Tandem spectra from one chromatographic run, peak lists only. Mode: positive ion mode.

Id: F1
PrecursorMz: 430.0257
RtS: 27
mz: [119.0074, 135.0014, 191.0374, 196.0343, 197.0374, 210.0490, 221.0018, 372.0672, 373.0324, 373.0675]
height: [5, 6, 8, 100, 10, 11, 33, 52, 5, 8]

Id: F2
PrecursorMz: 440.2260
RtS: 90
mz: [107.0512, 133.0625, 145.0618, 159.0781, 164.1084, 201.1273, 246.1864, 422.2172, 423.2228, 440.2273]
height: [44, 19, 15, 11, 10, 100, 30, 52, 9, 31]

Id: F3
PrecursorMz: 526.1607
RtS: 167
mz: [106.0639, 160.0428, 174.0581, 175.0850, 191.0859, 264.0940, 307.1110, 308.1150, 324.1390, 333.0924]
height: [100, 26, 82, 51, 28, 23, 59, 26, 62, 26]

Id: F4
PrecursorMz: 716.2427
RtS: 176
mz: [99.0906, 106.0643, 143.0818, 160.0449, 201.0647, 217.0642, 248.1402, 259.0687, 276.1316, 333.0913]
height: [22, 60, 24, 32, 25, 38, 32, 27, 29, 100]

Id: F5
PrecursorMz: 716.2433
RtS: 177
mz: [106.0637, 160.0445, 217.0640, 248.1395, 259.0733, 276.1346, 333.0894, 353.1303, 474.1740, 512.1629]
height: [43, 28, 36, 44, 24, 36, 100, 30, 20, 23]

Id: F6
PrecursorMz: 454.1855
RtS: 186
mz: [207.0805, 208.0840, 221.0966, 222.0999, 229.0994, 232.0889, 247.1117, 248.1155, 278.1542, 279.1593]
height: [27, 5, 12, 5, 11, 18, 65, 14, 100, 19]

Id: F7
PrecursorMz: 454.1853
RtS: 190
mz: [207.0805, 221.0963, 229.0983, 232.0890, 235.1159, 247.1100, 248.1158, 278.1543, 279.1579, 454.1817]
height: [25, 13, 14, 20, 12, 94, 29, 100, 26, 11]

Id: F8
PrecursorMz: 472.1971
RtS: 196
mz: [178.0769, 191.0851, 192.0900, 193.0990, 219.1166, 220.1223, 250.1595, 251.1626, 278.1553, 296.1604]
height: [38, 50, 9, 11, 93, 12, 100, 20, 20, 9]

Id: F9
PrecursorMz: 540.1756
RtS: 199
mz: [106.0640, 160.0413, 173.0692, 178.0859, 200.0360, 201.0643, 223.1076, 259.0694, 264.0990, 333.0908]
height: [100, 29, 20, 31, 27, 52, 30, 48, 35, 81]

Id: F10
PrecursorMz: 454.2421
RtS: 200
mz: [121.0626, 147.0791, 191.0827, 207.0806, 215.1416, 222.1023, 231.1169, 247.1034, 260.1981, 261.2005]
height: [100, 7, 6, 7, 19, 8, 7, 7, 18, 6]

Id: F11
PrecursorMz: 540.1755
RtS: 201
mz: [106.0647, 160.0422, 173.0705, 178.0852, 200.0372, 201.0651, 206.0806, 259.0710, 264.0967, 333.0891]
height: [100, 49, 24, 42, 26, 55, 28, 55, 29, 86]

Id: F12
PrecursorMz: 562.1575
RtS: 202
mz: [106.0645, 242.0914, 287.1101, 326.1431, 333.0912, 352.1223, 359.1339, 408.1659, 440.1865, 441.1923]
height: [28, 27, 50, 20, 28, 43, 31, 22, 100, 34]

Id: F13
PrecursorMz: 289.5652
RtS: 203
mz: [87.0272, 106.0657, 114.0368, 160.0431, 161.0209, 179.0336, 189.0141, 215.0836, 228.0186, 265.0503]
height: [16, 26, 100, 59, 31, 36, 13, 26, 11, 24]

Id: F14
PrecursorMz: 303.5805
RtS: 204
mz: [106.0653, 114.0366, 153.0342, 160.0417, 162.0422, 171.0426, 189.0537, 207.0650, 217.0487, 265.0505]
height: [38, 100, 14, 81, 16, 28, 54, 44, 18, 20]

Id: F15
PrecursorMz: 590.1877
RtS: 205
mz: [106.0637, 271.0675, 315.1415, 352.1240, 353.1252, 387.1618, 430.1033, 431.1068, 468.2215, 469.2248]
height: [27, 26, 21, 100, 19, 22, 77, 27, 56, 17]

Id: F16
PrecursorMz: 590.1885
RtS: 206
mz: [106.0631, 270.1195, 271.0692, 315.1417, 352.1255, 387.1610, 430.1035, 431.1089, 468.2181, 518.1998]
height: [15, 16, 14, 13, 100, 19, 86, 22, 55, 18]

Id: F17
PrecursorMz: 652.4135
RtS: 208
mz: [87.0428, 89.0579, 133.0855, 134.0870, 175.0928, 177.1131, 221.1371, 635.3892, 636.3859, 652.4177]
height: [10, 27, 100, 12, 7, 52, 18, 21, 15, 10]

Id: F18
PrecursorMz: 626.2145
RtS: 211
mz: [106.0661, 160.0424, 201.0681, 333.0873, 541.0069, 559.0187, 560.0253, 622.0303, 623.0330, 624.0330]
height: [13, 7, 7, 12, 16, 9, 7, 8, 100, 44]

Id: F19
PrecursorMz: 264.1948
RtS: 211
mz: [121.0660, 122.0700, 132.0568, 135.0837, 147.0820, 148.0873, 159.0841, 173.0984, 215.1438, 216.1473]
height: [100, 10, 7, 9, 71, 12, 19, 31, 28, 9]

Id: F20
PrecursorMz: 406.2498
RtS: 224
mz: [114.0387, 142.0321, 147.0780, 148.0877, 160.0431, 185.0240, 200.0371, 228.0365, 228.0679, 271.1144]
height: [4, 3, 8, 44, 9, 3, 77, 8, 100, 11]

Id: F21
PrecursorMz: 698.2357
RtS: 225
mz: [132.0404, 143.0813, 160.0436, 201.0655, 259.0707, 333.0875, 334.0954, 361.0950, 376.0993, 538.1460]
height: [11, 100, 49, 17, 17, 42, 15, 10, 31, 15]

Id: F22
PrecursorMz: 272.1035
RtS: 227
mz: [118.0641, 140.0258, 141.0282, 146.0604, 147.0675, 164.0261, 165.0326, 166.0259, 182.0363, 184.0359]
height: [12, 44, 16, 20, 25, 100, 34, 23, 99, 36]

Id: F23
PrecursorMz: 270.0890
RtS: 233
mz: [117.0565, 125.0131, 138.9943, 140.9917, 145.0525, 146.0602, 162.0085, 162.0562, 180.0219, 198.0310]
height: [16, 21, 100, 41, 29, 39, 19, 16, 38, 49]

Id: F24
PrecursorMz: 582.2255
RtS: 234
mz: [106.0637, 160.0439, 201.0666, 259.0693, 267.1128, 285.1256, 287.1381, 299.1386, 333.0903, 568.2419]
height: [23, 53, 18, 22, 21, 73, 26, 100, 23, 26]

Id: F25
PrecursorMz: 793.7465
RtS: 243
mz: [183.1503, 211.1447, 213.0868, 231.0621, 284.1225, 298.1745, 339.2041, 340.2065, 443.1336, 514.1735]
height: [35, 41, 100, 21, 79, 25, 42, 30, 21, 38]

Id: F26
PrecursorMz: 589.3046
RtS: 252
mz: [157.0557, 181.0428, 343.1650, 344.1723, 397.0105, 466.2387, 469.2570, 490.1242, 526.5661, 586.0439]
height: [5, 5, 100, 30, 5, 6, 7, 5, 5, 5]

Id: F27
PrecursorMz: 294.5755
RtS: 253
mz: [114.0383, 143.0817, 144.0829, 181.0276, 189.0533, 199.0391, 208.0246, 217.0499, 218.0534, 235.0596]
height: [13, 47, 9, 14, 13, 70, 11, 100, 12, 17]

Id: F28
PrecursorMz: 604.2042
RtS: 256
mz: [223.0678, 326.1454, 328.1299, 373.1505, 445.1657, 494.2010, 526.2259, 527.2285, 528.2236, 604.2021]
height: [36, 14, 22, 27, 31, 26, 100, 32, 11, 19]

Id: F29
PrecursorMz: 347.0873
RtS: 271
mz: [165.0680, 166.0774, 167.0829, 193.0805, 201.0464, 202.0543, 203.0435, 204.0413, 222.0514, 274.0496]
height: [21, 52, 5, 5, 100, 9, 40, 8, 3, 3]

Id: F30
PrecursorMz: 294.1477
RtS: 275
mz: [115.0529, 178.0780, 191.0847, 203.0871, 215.0851, 216.0916, 217.0989, 219.1149, 229.1021, 231.1165]
height: [10, 23, 35, 9, 72, 100, 22, 11, 12, 29]

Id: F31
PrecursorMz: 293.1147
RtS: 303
mz: [91.0546, 103.0547, 107.0487, 175.0376, 176.0423, 183.0815, 189.0535, 191.0361, 251.0725, 252.0726]
height: [5, 5, 16, 100, 7, 10, 26, 8, 41, 5]

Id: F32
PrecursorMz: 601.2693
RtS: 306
mz: [285.1238, 286.1310, 299.1376, 300.1439, 301.1535, 303.1332, 313.1548, 477.2080, 478.2373, 582.2580]
height: [13, 5, 100, 35, 10, 5, 11, 6, 8, 5]

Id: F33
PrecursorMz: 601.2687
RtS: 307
mz: [243.1126, 271.1440, 285.1230, 297.1160, 299.1397, 300.1429, 301.1390, 369.2961, 476.2306, 478.2346]
height: [5, 7, 12, 2, 100, 22, 3, 2, 3, 9]

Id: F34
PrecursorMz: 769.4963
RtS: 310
mz: [110.0690, 120.0811, 129.1014, 159.0903, 187.0697, 207.1127, 208.1158, 235.1074, 244.0897, 310.1750]
height: [18, 81, 25, 55, 18, 100, 24, 54, 15, 19]

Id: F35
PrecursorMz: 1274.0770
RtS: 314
mz: [129.1019, 226.1220, 230.1133, 354.1745, 358.1729, 462.2175, 469.2041, 729.2864, 761.4162, 874.4786]
height: [33, 26, 100, 30, 78, 31, 33, 22, 29, 25]

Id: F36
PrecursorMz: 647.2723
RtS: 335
mz: [159.0925, 190.0847, 255.1120, 299.1391, 300.1404, 301.1212, 301.1451, 441.1672, 443.1835, 647.2734]
height: [11, 9, 12, 100, 22, 9, 12, 9, 13, 19]

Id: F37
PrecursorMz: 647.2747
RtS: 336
mz: [120.0813, 255.1103, 299.1381, 300.1392, 301.1090, 327.1390, 413.1706, 443.1732, 645.2589, 647.2747]
height: [9, 8, 100, 13, 7, 8, 6, 10, 6, 14]

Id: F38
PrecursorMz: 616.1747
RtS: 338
mz: [127.0544, 375.0720, 498.1673, 557.0536, 557.1678, 558.1595, 559.1601, 614.1910, 616.1764]
height: [3, 4, 4, 3, 34, 10, 7, 5, 100]

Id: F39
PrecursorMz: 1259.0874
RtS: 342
mz: [120.0800, 129.0992, 136.0743, 230.1145, 248.1247, 270.1440, 398.2043, 416.2126, 417.2209, 440.2148]
height: [14, 13, 19, 13, 35, 21, 13, 100, 21, 25]

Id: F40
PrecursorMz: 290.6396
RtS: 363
mz: [104.1078, 124.9962, 154.9410, 172.9531, 180.9583, 184.0733, 190.9651, 198.9681, 216.9785, 228.9749]
height: [53, 17, 30, 20, 20, 100, 38, 26, 48, 19]

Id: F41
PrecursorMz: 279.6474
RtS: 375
mz: [104.1067, 125.0006, 136.9302, 154.9409, 172.9527, 184.0724, 190.9626, 198.9669, 216.9788, 240.1010]
height: [30, 60, 20, 14, 18, 100, 49, 19, 26, 24]

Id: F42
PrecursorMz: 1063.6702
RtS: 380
mz: [104.1066, 184.0727, 502.3285, 520.3391, 521.3424, 542.3214, 544.3390, 545.3421, 546.3456, 1063.6708]
height: [20, 42, 5, 100, 26, 5, 95, 27, 5, 25]

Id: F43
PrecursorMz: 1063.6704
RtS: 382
mz: [104.1070, 184.0726, 483.2468, 520.3387, 521.3419, 542.3209, 543.3246, 544.3393, 545.3415, 1063.6694]
height: [38, 57, 15, 100, 26, 33, 10, 91, 25, 12]

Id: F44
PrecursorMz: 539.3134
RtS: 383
mz: [104.1070, 146.9811, 184.0715, 216.9791, 337.2009, 337.2720, 439.2304, 473.1997, 483.1781, 483.2483]
height: [36, 26, 11, 6, 5, 19, 6, 11, 5, 100]

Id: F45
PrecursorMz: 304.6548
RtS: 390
mz: [104.1049, 125.0003, 136.9314, 154.9402, 162.9469, 180.9577, 184.0734, 190.9655, 216.9781, 228.9775]
height: [24, 22, 19, 13, 12, 14, 100, 23, 38, 21]

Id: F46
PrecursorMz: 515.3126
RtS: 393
mz: [104.1066, 146.9815, 184.0722, 216.9784, 240.1011, 313.2719, 459.2467, 460.2536, 478.3290, 479.3314]
height: [53, 13, 8, 8, 6, 29, 100, 5, 16, 6]

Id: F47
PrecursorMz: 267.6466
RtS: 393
mz: [104.1060, 124.9985, 136.9293, 172.9531, 180.9570, 184.0723, 190.9635, 198.9656, 216.9789, 228.9750]
height: [56, 42, 40, 34, 27, 100, 77, 27, 60, 30]

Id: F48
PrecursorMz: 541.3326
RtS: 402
mz: [86.0967, 104.1060, 146.9819, 184.0734, 339.2183, 339.2884, 475.2127, 485.2624, 486.2654, 504.3424]
height: [4, 47, 20, 19, 5, 24, 8, 100, 6, 16]

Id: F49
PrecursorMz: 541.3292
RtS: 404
mz: [104.1068, 146.9818, 184.0726, 216.9784, 339.2200, 339.2893, 475.2121, 485.2627, 486.2671, 504.3433]
height: [53, 16, 18, 8, 6, 27, 11, 100, 9, 18]

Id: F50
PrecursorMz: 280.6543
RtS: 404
mz: [104.1075, 112.9918, 124.9991, 131.0012, 136.9326, 184.0729, 190.9620, 198.9685, 216.9772, 228.9780]
height: [38, 16, 24, 15, 16, 100, 38, 17, 42, 17]

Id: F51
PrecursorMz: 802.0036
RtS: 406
mz: [104.1071, 146.9792, 184.0724, 185.0753, 445.2540, 485.2631, 502.3268, 544.3318, 545.3310, 745.4726]
height: [24, 9, 100, 10, 6, 13, 3, 4, 5, 4]

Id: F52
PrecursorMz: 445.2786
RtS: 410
mz: [123.0784, 149.0592, 151.0747, 167.0694, 169.0489, 169.0873, 195.0639, 197.0825, 221.0489, 223.0610]
height: [16, 29, 39, 50, 34, 24, 100, 20, 19, 47]

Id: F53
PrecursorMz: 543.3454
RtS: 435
mz: [104.1067, 146.9814, 184.0728, 216.9788, 240.0982, 299.0591, 341.3036, 487.2788, 488.2812, 506.3593]
height: [54, 15, 11, 5, 4, 5, 31, 100, 6, 10]

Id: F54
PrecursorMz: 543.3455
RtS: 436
mz: [86.0962, 104.1074, 146.9820, 184.0737, 216.9780, 299.0611, 341.3051, 487.2786, 488.2802, 506.3536]
height: [6, 45, 16, 24, 7, 16, 28, 100, 9, 8]

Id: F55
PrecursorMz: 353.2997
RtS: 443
mz: [86.0962, 95.0886, 109.0700, 124.9966, 184.0722, 264.2737]
height: [8, 9, 7, 11, 100, 15]

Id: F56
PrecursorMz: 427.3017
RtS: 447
mz: [149.1343, 184.0735, 186.0497, 189.0385, 216.9834, 229.0129, 345.2065, 427.3034]
height: [4, 14, 4, 4, 7, 4, 9, 100]

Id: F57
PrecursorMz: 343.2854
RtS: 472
mz: [86.0955, 125.0000, 155.0033, 161.0922, 165.0489, 184.0743, 185.0806, 256.2681, 264.2658, 265.2732]
height: [6, 9, 5, 4, 4, 100, 8, 6, 45, 19]

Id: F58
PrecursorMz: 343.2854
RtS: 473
mz: [95.0866, 98.9811, 124.9988, 178.9895, 184.0733, 186.0816, 243.0555, 264.2698, 337.1949, 338.2004]
height: [6, 7, 23, 7, 100, 8, 5, 58, 12, 6]

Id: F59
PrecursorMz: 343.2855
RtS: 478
mz: [82.0666, 86.0953, 98.9822, 124.9978, 184.0713, 185.0732, 256.2682, 264.2100, 264.2683, 265.2708]
height: [5, 5, 3, 18, 100, 10, 4, 3, 64, 12]

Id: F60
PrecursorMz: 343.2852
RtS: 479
mz: [86.0959, 95.0793, 96.0795, 98.9860, 124.9984, 184.0729, 185.0793, 236.2334, 264.2689, 265.2711]
height: [8, 2, 4, 3, 18, 100, 8, 3, 39, 14]

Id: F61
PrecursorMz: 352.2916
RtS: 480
mz: [86.0965, 98.9835, 124.9998, 184.0731, 185.0757, 256.2645, 264.2669, 265.2706]
height: [3, 2, 18, 100, 8, 3, 54, 12]

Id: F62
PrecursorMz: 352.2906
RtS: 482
mz: [86.0958, 124.9993, 184.0732, 185.0773, 256.2586, 264.2676, 265.2725]
height: [3, 15, 100, 7, 2, 61, 10]

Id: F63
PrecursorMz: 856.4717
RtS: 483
mz: [124.9975, 133.0872, 147.0470, 184.0727, 191.0725, 225.0370, 285.0086, 295.1087, 355.0746, 356.0721]
height: [4, 8, 16, 100, 5, 6, 7, 4, 11, 6]

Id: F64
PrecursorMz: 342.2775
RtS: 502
mz: [86.0945, 104.1042, 124.9991, 184.0733, 185.0743, 236.2397, 262.2499, 263.2545, 264.2678, 265.2719]
height: [4, 3, 16, 100, 5, 4, 35, 11, 27, 6]

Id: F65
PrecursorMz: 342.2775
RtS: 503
mz: [86.0943, 98.9835, 124.9994, 184.0736, 185.0735, 236.2390, 262.2537, 263.2540, 264.2685, 265.2699]
height: [5, 4, 13, 100, 5, 3, 21, 6, 22, 4]

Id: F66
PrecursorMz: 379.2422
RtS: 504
mz: [86.0961, 125.0001, 154.9988, 170.9948, 184.0735, 189.0066, 203.0202, 218.1981, 260.2349, 262.2566]
height: [10, 15, 9, 13, 100, 9, 11, 10, 13, 9]

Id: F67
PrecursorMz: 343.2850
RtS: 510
mz: [83.0662, 86.0922, 96.0821, 105.9655, 125.0001, 184.0733, 185.0756, 236.2509, 262.2499, 264.2658]
height: [5, 5, 9, 5, 28, 100, 8, 4, 20, 27]

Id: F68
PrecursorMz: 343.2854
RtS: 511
mz: [95.0802, 124.9981, 184.0714, 236.2389, 262.2498, 264.2672, 284.2920]
height: [5, 13, 100, 11, 21, 28, 6]

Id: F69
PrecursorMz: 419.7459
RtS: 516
mz: [124.9996, 140.9858, 157.0159, 163.0154, 166.9973, 184.0726, 185.0123, 189.0053, 223.0255, 358.1677]
height: [34, 23, 18, 46, 16, 100, 29, 28, 18, 20]

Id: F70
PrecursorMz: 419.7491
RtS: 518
mz: [124.9988, 140.9835, 157.0154, 163.0160, 167.0004, 181.0211, 184.0723, 185.0086, 189.0062, 199.0263]
height: [24, 28, 15, 49, 16, 18, 100, 20, 23, 15]

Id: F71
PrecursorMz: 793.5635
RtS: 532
mz: [146.9800, 184.0728, 185.0755, 186.0776, 621.4854, 651.5319, 652.5357, 653.5453]
height: [3, 100, 10, 2, 3, 12, 7, 2]

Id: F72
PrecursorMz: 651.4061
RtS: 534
mz: [184.0717, 185.0773, 198.0365, 215.0500, 359.0288, 371.1671, 595.3452, 596.3535, 649.4020, 651.4088]
height: [18, 11, 4, 4, 4, 3, 10, 5, 12, 100]

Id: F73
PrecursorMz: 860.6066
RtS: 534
mz: [184.0711, 250.2492, 262.0476, 262.2520, 263.2542, 280.2646, 281.2671, 500.4814, 518.4896, 519.4956]
height: [67, 10, 11, 100, 21, 16, 9, 11, 48, 16]

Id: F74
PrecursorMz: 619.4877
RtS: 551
mz: [339.2505, 340.2555, 393.9703, 415.9766, 455.9894, 475.9910, 477.9893, 540.0076, 558.0182, 619.4942]
height: [100, 25, 28, 16, 16, 21, 27, 93, 33, 85]

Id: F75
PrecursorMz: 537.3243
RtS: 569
mz: [253.0400, 282.2786, 283.2799, 299.3072, 309.1047, 310.1118, 365.1669, 366.1742, 421.2305, 499.2749]
height: [74, 46, 12, 12, 100, 11, 84, 23, 12, 12]

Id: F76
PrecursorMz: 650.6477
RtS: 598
mz: [86.0971, 252.2746, 264.2238, 264.2664, 265.2172, 265.2420, 265.2716, 282.2790, 283.2875, 633.6683]
height: [2, 5, 4, 100, 3, 4, 12, 21, 3, 3]

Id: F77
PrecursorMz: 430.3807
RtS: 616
mz: [149.0965, 163.1158, 164.0840, 165.0905, 166.0893, 177.0880, 177.1279, 187.1093, 191.1056, 205.1188]
height: [6, 11, 13, 100, 7, 14, 6, 6, 8, 10]

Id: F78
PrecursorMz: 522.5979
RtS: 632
mz: [179.0627, 270.3062, 298.3410, 522.5909]
height: [5, 8, 7, 100]

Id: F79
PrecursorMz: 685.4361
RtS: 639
mz: [683.5137, 685.4360]
height: [1, 100]

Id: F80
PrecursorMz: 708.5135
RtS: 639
mz: [439.1959, 495.2619, 496.2736, 551.3281, 552.3311, 553.3318, 607.3887, 608.3895, 663.4515, 664.4545]
height: [7, 79, 22, 100, 35, 9, 80, 26, 40, 18]

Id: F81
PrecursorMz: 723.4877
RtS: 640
mz: [495.2646, 496.2703, 551.3272, 552.3315, 607.3909, 608.3967, 663.4517, 664.4509, 685.4347, 686.4415]
height: [50, 19, 47, 21, 40, 22, 20, 9, 100, 21]

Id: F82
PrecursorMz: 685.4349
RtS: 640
mz: [685.2950, 685.4351]
height: [1, 100]

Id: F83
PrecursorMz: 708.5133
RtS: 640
mz: [439.2005, 495.2648, 496.2679, 551.3269, 552.3328, 553.3362, 607.3903, 608.3918, 663.4516, 664.4559]
height: [23, 78, 26, 100, 35, 11, 75, 33, 51, 21]

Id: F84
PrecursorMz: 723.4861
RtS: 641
mz: [495.2664, 496.2683, 551.3290, 552.3292, 607.3915, 608.3963, 663.4488, 664.4547, 685.4347, 686.4391]
height: [65, 19, 70, 21, 45, 22, 17, 14, 100, 18]

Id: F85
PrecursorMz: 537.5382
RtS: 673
mz: [281.2910, 282.2779, 283.2800, 299.3034, 300.2871, 300.3143]
height: [19, 100, 25, 23, 6, 5]

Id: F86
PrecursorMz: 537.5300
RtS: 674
mz: [237.1096, 281.2941, 282.2077, 282.2774, 283.2808, 284.2857, 299.3065, 300.3079]
height: [2, 15, 3, 100, 17, 2, 10, 8]

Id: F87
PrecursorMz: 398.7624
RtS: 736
mz: [86.0964, 115.9587, 124.9982, 133.9695, 151.9807, 163.0136, 184.0737, 319.1961, 337.2049, 338.2096]
height: [11, 32, 17, 38, 11, 15, 18, 31, 100, 19]

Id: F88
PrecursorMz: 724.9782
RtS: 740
mz: [582.0155, 681.9578, 683.9505, 684.9591, 685.9366, 701.9603, 702.9697, 703.9615, 711.9654, 724.9719]
height: [16, 13, 24, 6, 7, 100, 17, 43, 20, 7]

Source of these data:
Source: Homo sapiens
MS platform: maXis
Study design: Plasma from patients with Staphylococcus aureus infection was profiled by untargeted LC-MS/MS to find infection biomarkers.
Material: plasma
Study: S aureus infection biomarkers
Accession: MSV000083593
